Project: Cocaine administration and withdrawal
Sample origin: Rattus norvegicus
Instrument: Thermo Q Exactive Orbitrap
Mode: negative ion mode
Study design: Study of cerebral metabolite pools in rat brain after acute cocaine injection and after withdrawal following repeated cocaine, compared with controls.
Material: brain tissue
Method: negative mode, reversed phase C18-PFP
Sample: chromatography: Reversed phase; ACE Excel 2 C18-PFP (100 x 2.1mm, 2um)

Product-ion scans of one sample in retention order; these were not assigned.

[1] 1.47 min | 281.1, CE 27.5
m/z | 96.8 | 150.1 | 157.1 | 201.1 | 218.1 | 237.0 | 238.2 | 262.0 | 263.1
Height | 100 | 4 | 5 | 4 | 15 | 34 | 6 | 6 | 8

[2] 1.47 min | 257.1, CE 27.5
m/z | 125.0
Height | 100

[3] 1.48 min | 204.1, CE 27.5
m/z | 160.0 | 161.0
Height | 100 | 7

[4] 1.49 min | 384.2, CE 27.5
m/z | 128.9 | 134.0 | 135.0 | 136.1 | 176.0 | 187.9 | 248.0 | 249.1 | 254.0 | 255.2 | 283.0
Height | 9 | 4 | 100 | 7 | 16 | 26 | 66 | 6 | 40 | 4 | 4

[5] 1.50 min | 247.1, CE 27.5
m/z | 118.0 | 127.9
Height | 100 | 51

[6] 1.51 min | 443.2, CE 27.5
m/z | 282.2 | 326.1 | 327.2 | 339.2 | 355.2 | 357.2 | 381.2 | 382.2 | 383.1 | 399.2 | 400.4 | 401.1 | 402.2 | 425.1
Height | 7 | 83 | 14 | 11 | 13 | 25 | 48 | 12 | 9 | 68 | 23 | 100 | 23 | 30

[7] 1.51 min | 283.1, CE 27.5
m/z | 96.9 | 203.1 | 204.2
Height | 100 | 48 | 4

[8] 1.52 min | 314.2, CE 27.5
m/z | 152.0
Height | 100

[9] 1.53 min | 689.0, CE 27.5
m/z | 283.1 | 475.2 | 573.2 | 574.3
Height | 100 | 9 | 23 | 8

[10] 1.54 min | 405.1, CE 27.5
m/z | 165.2 | 183.0 | 216.0 | 225.1 | 230.4 | 242.2 | 316.3 | 360.2 | 361.1 | 362.0 | 372.9 | 374.3 | 386.0 | 387.2
Height | 27 | 75 | 38 | 100 | 25 | 23 | 20 | 42 | 45 | 38 | 23 | 28 | 30 | 61

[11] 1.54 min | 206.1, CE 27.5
m/z | 78.9 | 96.9 | 160.9 | 162.0
Height | 100 | 4 | 4 | 3

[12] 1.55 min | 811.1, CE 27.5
m/z | 405.1
Height | 100

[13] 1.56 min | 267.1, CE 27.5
m/z | 135.0
Height | 100

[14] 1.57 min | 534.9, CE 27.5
m/z | 267.0
Height | 100

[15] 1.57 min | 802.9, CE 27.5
m/z | 267.1 | 535.0
Height | 62 | 100

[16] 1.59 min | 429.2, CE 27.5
m/z | 134.9
Height | 100

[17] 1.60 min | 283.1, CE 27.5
m/z | 150.9 | 152.0
Height | 100 | 4

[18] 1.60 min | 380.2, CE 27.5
m/z | 146.1 | 263.0 | 308.1 | 309.1 | 362.2 | 363.1
Height | 3 | 6 | 100 | 12 | 20 | 3

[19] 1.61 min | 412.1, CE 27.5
m/z | 128.0 | 135.0 | 283.0
Height | 6 | 34 | 100

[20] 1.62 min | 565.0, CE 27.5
m/z | 282.2
Height | 100

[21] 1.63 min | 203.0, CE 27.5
m/z | 96.9 | 120.9 | 123.0 | 124.0 | 172.9 | 174.0 | 203.0
Height | 3 | 4 | 51 | 5 | 100 | 7 | 5

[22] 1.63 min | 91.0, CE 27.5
m/z | 59.0 | 70.9 | 89.0 | 91.0
Height | 7 | 8 | 5 | 100

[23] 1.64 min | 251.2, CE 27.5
m/z | 134.9 | 135.9 | 161.1
Height | 100 | 6 | 5

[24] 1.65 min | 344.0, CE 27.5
m/z | 190.0 | 234.0 | 258.0 | 282.1 | 285.2 | 300.0 | 302.1 | 326.0
Height | 33 | 8 | 4 | 21 | 8 | 100 | 12 | 6

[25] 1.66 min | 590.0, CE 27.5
m/z | 244.3 | 244.9 | 300.1 | 344.0 | 506.9
Height | 8 | 39 | 3 | 10 | 100

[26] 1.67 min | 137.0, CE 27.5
m/z | 136.9
Height | 100

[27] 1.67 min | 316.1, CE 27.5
m/z | 230.0 | 231.1 | 237.0 | 272.0 | 273.0 | 274.1 | 299.2
Height | 100 | 10 | 13 | 5 | 100 | 11 | 3

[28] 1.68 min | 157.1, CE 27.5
m/z | 115.0 | 157.0
Height | 100 | 41

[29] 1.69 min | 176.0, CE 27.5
m/z | 132.0 | 146.0 | 147.9 | 149.0 | 176.0
Height | 1 | 1 | 7 | 1 | 100

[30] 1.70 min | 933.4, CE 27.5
m/z | 743.3 | 744.4 | 897.4 | 898.4 | 915.4 | 916.3
Height | 7 | 3 | 4 | 4 | 100 | 38

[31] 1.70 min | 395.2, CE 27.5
m/z | 152.9 | 233.0 | 241.0 | 242.0 | 315.1 | 316.1
Height | 18 | 5 | 100 | 6 | 27 | 4

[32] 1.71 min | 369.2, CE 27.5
m/z | 169.1 | 181.1 | 199.0 | 202.1 | 211.1 | 243.0 | 249.1 | 261.0 | 271.0 | 279.1 | 296.1 | 309.3 | 351.2 | 352.1
Height | 11 | 15 | 66 | 70 | 9 | 70 | 23 | 51 | 22 | 22 | 13 | 7 | 13 | 100

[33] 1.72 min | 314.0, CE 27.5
m/z | 270.1
Height | 100

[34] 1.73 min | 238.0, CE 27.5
m/z | 194.1
Height | 100

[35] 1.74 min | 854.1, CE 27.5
m/z | 272.1 | 372.1 | 501.1 | 502.2 | 581.2 | 725.2 | 726.2 | 836.1 | 837.2
Height | 11 | 23 | 52 | 3 | 15 | 100 | 6 | 13 | 3

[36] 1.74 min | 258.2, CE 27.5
m/z | 100.0 | 123.9 | 125.0 | 130.1 | 139.0 | 167.0 | 196.0 | 197.1 | 201.2 | 214.2 | 215.2 | 239.2 | 240.0 | 241.1
Height | 15 | 4 | 19 | 9 | 12 | 7 | 33 | 6 | 3 | 15 | 4 | 7 | 100 | 13

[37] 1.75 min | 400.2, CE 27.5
m/z | 194.1 | 356.1
Height | 69 | 100

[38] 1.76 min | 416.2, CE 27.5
m/z | 125.1 | 126.0 | 158.0 | 176.0 | 218.1 | 222.9 | 229.9 | 231.0 | 290.1 | 372.4 | 373.1 | 374.1 | 375.1 | 398.9
Height | 100 | 7 | 4 | 8 | 4 | 8 | 32 | 5 | 28 | 5 | 33 | 28 | 4 | 16

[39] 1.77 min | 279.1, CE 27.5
m/z | 144.0 | 159.9 | 235.1 | 261.1
Height | 5 | 100 | 11 | 8

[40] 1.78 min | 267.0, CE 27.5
m/z | 194.1 | 206.0 | 223.0 | 250.0
Height | 3 | 39 | 8 | 100

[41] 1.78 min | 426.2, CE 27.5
m/z | 134.9 | 135.9 | 158.0 | 176.1 | 218.1 | 230.1 | 231.2 | 283.1 | 290.1 | 291.2 | 384.3
Height | 100 | 7 | 17 | 7 | 12 | 23 | 4 | 3 | 58 | 8 | 17

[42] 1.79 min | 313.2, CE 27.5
m/z | 184.1 | 231.1 | 232.2 | 233.1 | 234.2 | 270.1
Height | 14 | 32 | 6 | 100 | 19 | 11

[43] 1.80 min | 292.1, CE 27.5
m/z | 101.0 | 130.0 | 161.0 | 172.1 | 202.0 | 214.0 | 232.1 | 244.0 | 274.1
Height | 5 | 13 | 6 | 5 | 100 | 3 | 9 | 42 | 6

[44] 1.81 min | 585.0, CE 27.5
m/z | 202.0 | 244.0 | 292.0
Height | 17 | 6 | 100

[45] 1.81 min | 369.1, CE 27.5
m/z | 169.1 | 181.0 | 199.1 | 202.0 | 243.1 | 249.0 | 261.1 | 271.0 | 279.0 | 296.1 | 325.0 | 341.2 | 351.2 | 352.2
Height | 9 | 13 | 45 | 33 | 37 | 13 | 28 | 9 | 9 | 9 | 43 | 89 | 7 | 100

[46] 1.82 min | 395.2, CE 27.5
m/z | 134.9 | 315.0 | 316.1
Height | 5 | 100 | 15

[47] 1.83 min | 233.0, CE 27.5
m/z | 153.0
Height | 100

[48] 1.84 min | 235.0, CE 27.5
m/z | 80.9 | 153.0 | 153.9 | 155.0
Height | 4 | 67 | 100 | 11

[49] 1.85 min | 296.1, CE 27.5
m/z | 133.0 | 150.0 | 151.0 | 164.1 | 191.1 | 206.1 | 264.0 | 278.2
Height | 9 | 100 | 6 | 6 | 3 | 12 | 7 | 4

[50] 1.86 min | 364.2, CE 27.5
m/z | 277.1 | 278.1
Height | 100 | 10

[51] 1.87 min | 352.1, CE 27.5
m/z | 308.1 | 334.0
Height | 100 | 4

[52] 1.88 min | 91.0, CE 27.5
m/z | 58.9 | 71.0 | 88.9 | 90.9
Height | 4 | 7 | 4 | 100

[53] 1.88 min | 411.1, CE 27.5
m/z | 127.9 | 134.0 | 135.1 | 282.0 | 392.6
Height | 100 | 73 | 4 | 23 | 4

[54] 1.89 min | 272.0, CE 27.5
m/z | 192.0 | 193.0
Height | 100 | 10

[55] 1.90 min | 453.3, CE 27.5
m/z | 187.2 | 213.1 | 221.1 | 231.1 | 232.0 | 337.2 | 343.3 | 435.1
Height | 3 | 3 | 8 | 100 | 7 | 8 | 3 | 7

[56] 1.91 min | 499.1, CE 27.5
m/z | 179.0 | 226.0 | 254.2 | 272.0 | 273.2 | 370.2 | 481.2
Height | 5 | 7 | 13 | 100 | 4 | 3 | 4

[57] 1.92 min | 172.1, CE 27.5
m/z | 154.0 | 172.1
Height | 100 | 30

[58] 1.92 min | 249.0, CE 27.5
m/z | 135.0 | 136.0 | 191.1
Height | 100 | 4 | 4

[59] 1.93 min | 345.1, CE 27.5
m/z | 171.2 | 172.1
Height | 14 | 100

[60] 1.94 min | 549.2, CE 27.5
m/z | 190.0 | 192.1 | 196.0 | 238.2 | 284.1 | 309.2 | 310.1 | 343.2 | 352.0 | 353.1 | 354.2 | 358.0 | 387.1 | 388.1
Height | 35 | 16 | 28 | 5 | 7 | 4 | 30 | 12 | 67 | 12 | 58 | 75 | 100 | 5

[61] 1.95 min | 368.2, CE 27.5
m/z | 164.1 | 172.1 | 173.2 | 258.9 | 270.4 | 271.3 | 287.2 | 288.1 | 323.1 | 324.2 | 350.1 | 351.2
Height | 5 | 27 | 3 | 100 | 4 | 5 | 45 | 7 | 7 | 4 | 4 | 26

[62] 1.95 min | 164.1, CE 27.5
m/z | 147.0 | 164.0
Height | 100 | 25

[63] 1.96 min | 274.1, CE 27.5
m/z | 192.0 | 194.0 | 195.1
Height | 9 | 100 | 10

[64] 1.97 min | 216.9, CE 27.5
m/z | 79.9 | 80.9 | 136.9 | 138.1 | 216.9
Height | 6 | 16 | 100 | 6 | 10

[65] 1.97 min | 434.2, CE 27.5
m/z | 192.0 | 192.9 | 241.0 | 242.0 | 354.0 | 355.1
Height | 27 | 3 | 100 | 7 | 61 | 12

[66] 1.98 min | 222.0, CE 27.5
m/z | 178.1
Height | 100

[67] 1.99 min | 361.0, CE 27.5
m/z | 195.0 | 205.1 | 221.0 | 222.1 | 235.2 | 237.0 | 238.1 | 273.0 | 274.1 | 281.0 | 301.1 | 316.4 | 317.1 | 342.1
Height | 8 | 11 | 22 | 6 | 11 | 100 | 21 | 9 | 8 | 27 | 7 | 12 | 41 | 17

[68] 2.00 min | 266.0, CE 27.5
m/z | 134.0 | 222.2
Height | 100 | 6

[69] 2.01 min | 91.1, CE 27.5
m/z | 59.0 | 71.0 | 88.9 | 91.0
Height | 7 | 7 | 6 | 100

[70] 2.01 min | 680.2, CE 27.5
m/z | 194.1 | 221.1 | 323.1 | 341.0 | 383.1 | 407.1 | 485.1 | 486.2 | 586.0 | 662.7 | 663.6 | 671.9
Height | 5 | 12 | 5 | 5 | 26 | 11 | 100 | 10 | 8 | 4 | 4 | 5

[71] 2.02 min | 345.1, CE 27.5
m/z | 263.1 | 265.0 | 266.1
Height | 18 | 100 | 13

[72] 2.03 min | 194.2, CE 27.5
m/z | 121.1 | 148.9 | 149.9 | 166.0 | 176.9 | 179.0 | 180.0 | 194.0
Height | 12 | 100 | 8 | 5 | 3 | 27 | 4 | 45

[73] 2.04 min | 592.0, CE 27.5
m/z | 176.1 | 193.1 | 237.1 | 239.1 | 354.1 | 401.2 | 471.2 | 533.2 | 547.2 | 557.1 | 573.3 | 574.2 | 575.2
Height | 6 | 12 | 80 | 7 | 15 | 3 | 5 | 100 | 4 | 6 | 22 | 12 | 7

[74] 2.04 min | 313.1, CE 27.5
m/z | 233.0 | 234.0 | 268.0
Height | 100 | 13 | 5

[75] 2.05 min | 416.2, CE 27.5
m/z | 206.1 | 223.0 | 292.1 | 293.2 | 336.1 | 337.2 | 354.2 | 355.2 | 372.1 | 381.2 | 398.1 | 399.1
Height | 6 | 19 | 100 | 5 | 51 | 4 | 9 | 5 | 18 | 7 | 22 | 53

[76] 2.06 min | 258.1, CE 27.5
m/z | 80.9 | 178.1 | 179.0
Height | 7 | 100 | 11

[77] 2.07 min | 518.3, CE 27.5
m/z | 194.0 | 195.1
Height | 100 | 5

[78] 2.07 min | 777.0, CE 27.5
m/z | 258.0 | 518.2
Height | 100 | 5

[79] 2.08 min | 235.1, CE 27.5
m/z | 73.9 | 160.0 | 161.1 | 191.1 | 192.2 | 220.2
Height | 9 | 100 | 5 | 56 | 7 | 4

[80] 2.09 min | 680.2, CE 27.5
m/z | 194.0 | 221.1 | 338.2 | 383.1 | 407.2 | 408.2 | 409.2 | 425.2 | 485.1 | 486.2 | 661.2 | 662.1
Height | 14 | 13 | 9 | 10 | 38 | 7 | 4 | 6 | 100 | 13 | 4 | 4

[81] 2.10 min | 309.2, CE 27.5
m/z | 96.8 | 128.0 | 181.0 | 185.0 | 229.1 | 230.2 | 265.1 | 266.0 | 278.0 | 291.1 | 292.1
Height | 100 | 6 | 8 | 15 | 61 | 43 | 86 | 21 | 4 | 38 | 6

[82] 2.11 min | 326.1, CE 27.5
m/z | 164.0 | 236.1 | 266.0 | 278.0 | 308.1
Height | 19 | 100 | 6 | 47 | 5

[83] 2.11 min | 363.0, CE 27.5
m/z | 222.0 | 237.0 | 238.1 | 268.1 | 280.9 | 283.2
Height | 9 | 100 | 10 | 4 | 6 | 14

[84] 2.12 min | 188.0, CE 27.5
m/z | 144.0
Height | 100

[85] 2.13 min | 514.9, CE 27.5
m/z | 164.1 | 187.9 | 236.0 | 278.1 | 326.0
Height | 5 | 100 | 13 | 5 | 73

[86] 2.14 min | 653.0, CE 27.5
m/z | 236.0 | 278.1 | 326.0
Height | 21 | 11 | 100

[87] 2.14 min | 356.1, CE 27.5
m/z | 194.1
Height | 100

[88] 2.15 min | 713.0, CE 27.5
m/z | 356.1
Height | 100

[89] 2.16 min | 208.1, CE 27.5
m/z | 120.1 | 121.1 | 146.0 | 164.1 | 190.1
Height | 10 | 5 | 4 | 100 | 4

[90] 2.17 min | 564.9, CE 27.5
m/z | 194.0 | 355.2 | 356.1
Height | 6 | 10 | 100

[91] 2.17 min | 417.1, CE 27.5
m/z | 207.3 | 208.3
Height | 6 | 100
